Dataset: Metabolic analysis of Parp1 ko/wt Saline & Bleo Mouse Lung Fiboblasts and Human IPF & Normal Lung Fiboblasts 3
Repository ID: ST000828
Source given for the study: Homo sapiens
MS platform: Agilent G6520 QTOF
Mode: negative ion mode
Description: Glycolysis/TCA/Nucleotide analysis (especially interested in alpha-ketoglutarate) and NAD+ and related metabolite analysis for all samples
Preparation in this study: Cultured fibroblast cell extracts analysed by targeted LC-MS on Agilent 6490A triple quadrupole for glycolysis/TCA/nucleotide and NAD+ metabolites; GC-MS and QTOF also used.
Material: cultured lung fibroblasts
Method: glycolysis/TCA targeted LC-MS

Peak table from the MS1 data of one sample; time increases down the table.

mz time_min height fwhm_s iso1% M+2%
306.073 20.75 8.4e2 8 - -
156.945 20.75 6.9e2 29 - -
208.070 20.75 6.0e2 27 - -
329.924 20.75 4.5e2 9 - -
171.136 20.77 6.6e2 17 - -
176.983 20.77 5.6e2 8 - -
116.971 20.80 8.8e2 14 - -
129.091 20.80 4.7e2 15 - -
1034.984 20.80 4.6e2 13 - -
325.021 20.82 4.4e2 9 - -
755.983 20.83 9.2e2 72 - -
248.044 20.83 5.8e2 22 - -
982.565 20.83 4.4e2 12 - -
263.050 20.85 4.9e2 12 - -
235.182 20.87 6.0e2 5 - -
488.287 20.88 5.8e2 20 - -
433.292 20.88 5.7e2 26 - -
294.992 20.88 4.7e2 5 - -
503.277 20.88 4.4e2 18 - -
281.248 20.90 7.7e2 32 - -
488.279 20.90 4.6e2 19 - -
372.970 20.92 5.2e2 24 - -
211.929 20.93 6.5e2 24 - -
197.808 20.93 5.2e2 11 - -
121.031 20.95 7.0e2 20 - -
196.901 20.95 5.5e2 12 - -
366.885 20.95 5.3e2 12 - -
171.100 20.97 8.7e2 12 - -
331.915 20.97 6.5e2 40 - -
212.929 20.97 6.5e2 30 - -
255.821 20.97 6.0e2 41 - -
257.821 20.98 5.8e2 7 - -
856.979 21.00 8.2e2 114 - -
235.180 21.00 5.4e2 11 - -
1080.007 21.02 7.3e2 142 - -
325.015 21.02 6.2e2 25 - -
1005.969 21.03 8.4e2 113 - -
193.055 21.03 7.5e2 12 - -
260.913 21.03 6.9e2 9 - -
305.024 21.03 6.3e2 5 - -
366.880 21.03 5.3e2 7 - -
272.885 21.07 7.9e2 40 - -
489.280 21.07 5.8e2 17 - -
219.844 21.07 5.5e2 19 - -
152.937 21.07 5.5e2 25 - -
338.895 21.07 4.9e2 27 - -
337.893 21.07 4.9e2 6 - -
470.249 21.07 4.4e2 10 - -
294.995 21.08 5.1e2 8 - -
709.938 21.08 4.7e2 25 - -
143.106 21.10 7.4e2 35 - -
176.982 21.13 6.1e2 27 - -
276.930 21.17 8.1e2 28 - -
338.990 21.18 7.4e2 8 - -
380.909 21.18 5.1e2 13 - -
728.994 21.18 4.7e2 37 - -
285.097 21.20 9.8e2 37 - -
260.917 21.20 7.8e2 14 - -
235.177 21.22 6.4e2 23 - -
196.903 21.22 5.6e2 16 - -
1010.018 21.23 5.0e2 64 - -
939.994 21.23 4.5e2 7 - -
958.332 21.23 4.4e2 10 - -
311.909 21.25 8.5e2 44 - -
305.026 21.25 4.4e2 14 - -
329.920 21.27 7.3e2 67 - -
503.270 21.27 5.1e2 17 - -
882.021 21.28 6.2e2 26 - -
257.819 21.28 5.2e2 21 - -
433.297 21.28 4.9e2 24 - -
313.907 21.30 8.8e2 10 - -
581.958 21.30 6.9e2 33 - -
263.052 21.30 6.5e2 29 - -
176.892 21.30 4.6e2 9 - -
272.880 21.32 8.9e2 17 - -
156.946 21.32 8.8e2 25 - -
192.957 21.32 5.2e2 23 - -
709.948 21.32 4.8e2 9 - -
186.974 21.32 4.8e2 7 - -
173.077 21.32 4.8e2 13 - -
259.922 21.33 9.0e2 11 - -
281.246 21.33 6.0e2 16 - -
129.092 21.33 5.6e2 39 - -
116.928 21.35 4.4e2 8 - -
171.138 21.37 7.7e2 11 - -
1034.989 21.37 5.6e2 68 - -
981.804 21.37 5.5e2 8 - -
209.064 21.37 5.0e2 20 - -
156.943 21.38 7.5e2 30 - -
311.907 21.40 9.1e2 7 - -
310.898 21.40 6.7e2 15 - -
121.032 21.40 5.0e2 7 - -
325.020 21.40 4.6e2 22 - -
235.181 21.42 6.0e2 14 - -
195.810 21.42 4.4e2 12 - -
241.215 21.43 7.1e2 18 - -
489.280 21.43 6.3e2 24 - -
433.291 21.43 4.5e2 7 - -
152.937 21.43 4.4e2 31 - -
332.917 21.45 8.0e2 5 - -
